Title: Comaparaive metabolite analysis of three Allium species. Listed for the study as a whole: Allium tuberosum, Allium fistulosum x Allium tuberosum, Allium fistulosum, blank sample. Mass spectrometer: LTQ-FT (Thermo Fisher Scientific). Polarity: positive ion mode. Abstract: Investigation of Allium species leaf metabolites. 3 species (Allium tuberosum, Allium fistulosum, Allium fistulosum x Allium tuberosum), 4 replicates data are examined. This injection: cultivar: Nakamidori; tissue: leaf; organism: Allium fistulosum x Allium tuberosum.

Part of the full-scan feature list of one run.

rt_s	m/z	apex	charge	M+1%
2222	142.097	2.1e4	-	-
2222	604.041	1.7e4	-	-
2223	845.318	5.9e4	-	-
2223	278.070	5.6e4	-	-
2223	376.032	2.8e4	-	-
2223	1092.569	2.8e4	-	-
2223	505.214	2.5e4	-	-
2223	1092.317	2.1e4	-	-
2223	377.995	1.8e4	-	-
2223	609.240	1.8e4	-	-
2225	523.218	6.1e4	-	-
2225	536.249	5.4e4	-	-
2225	321.093	5.1e4	-	-
2225	1106.300	5.0e4	-	-
2225	739.380	4.7e4	-	-
2225	605.132	3.4e4	-	-
2226	962.045	5.4e4	-	-
2226	465.127	2.7e4	-	-
2228	224.012	4.6e4	-	-
2230	1015.548	9.9e4	1	54
2230	249.207	5.5e4	-	-
2230	869.489	3.7e4	-	-
2230	1032.575	3.5e4	-	-
2232	576.264	8.4e4	2	68
2232	723.431	4.3e4	-	-
2232	349.084	2.8e4	-	-
2232	359.742	1.9e4	-	-
2233	213.112	5.3e4	-	-
2235	609.291	1.1e5	-	-
2235	810.375	4.4e4	2	70
2235	389.116	2.1e4	-	-
2237	539.624	2.5e4	-	-
2237	470.357	1.7e4	-	-
2239	617.420	7.8e4	1	52
2239	629.194	1.7e4	-	-
2243	315.096	4.9e4	-	-
2244	224.013	4.7e4	-	-
2244	376.028	2.9e4	-	-
2248	476.277	2.6e4	-	-
2248	740.523	2.0e4	-	-
2250	236.184	6.5e4	-	-
2250	1408.453	1.5e4	-	-
2252	315.088	2.7e4	-	-
2252	961.794	2.5e4	-	-
2252	1057.344	2.2e4	-	-
2252	359.748	1.9e4	-	-
2254	1056.089	1.9e4	-	-
2258	142.097	2.0e4	-	-
2258	269.810	1.9e4	-	-
2262	518.324	1.1e5	-	-
2262	224.012	6.7e4	-	-
2262	519.139	1.6e4	-	-
2263	376.032	2.9e4	-	-
2263	578.311	2.7e4	-	-
2265	558.586	3.7e4	-	-
2271	359.743	1.9e4	-	-
2273	376.043	5.0e4	-	-
2273	683.216	3.2e4	-	-
2273	539.605	2.1e4	-	-
2273	464.135	2.1e4	-	-
2274	302.305	9.9e4	-	-
2274	810.934	4.4e4	-	-
2274	235.177	2.7e4	-	-
2274	810.450	2.2e4	-	-
2274	378.029	1.8e4	-	-
2280	610.294	4.2e4	-	-
2280	1056.341	4.0e4	2	116
2282	962.545	4.7e4	-	-
2282	1056.591	4.5e4	-	-
2284	609.240	1.9e4	-	-
2284	811.375	1.8e4	-	-
2284	962.273	1.8e4	-	-
2286	317.090	7.2e4	-	-
2286	660.396	2.2e4	-	-
2286	280.248	1.8e4	-	-
2286	626.361	1.7e4	-	-
2288	607.348	4.1e4	1	51
2288	480.157	3.7e4	-	-
2288	308.001	2.4e4	-	-
2290	359.149	1.0e5	-	-
2290	330.300	4.5e4	-	-
2292	224.012	6.3e4	-	-
2292	315.096	5.9e4	-	-
2292	625.358	5.3e4	-	-
2292	578.813	1.9e4	-	-
2292	967.423	1.8e4	-	-
2296	391.109	4.4e4	-	-
2296	541.281	3.7e4	-	-
2296	378.027	2.0e4	-	-
2298	227.983	1.7e4	-	-
2300	359.747	1.9e4	-	-
2300	380.022	1.9e4	-	-
2302	409.031	3.0e4	-	-
2302	558.920	2.8e4	-	-
2302	489.036	2.0e4	-	-
2302	142.097	2.0e4	-	-
2302	629.297	1.8e4	-	-
2303	315.096	6.2e4	-	-
2303	1133.741	1.6e4	-	-
2305	237.044	6.0e4	-	-
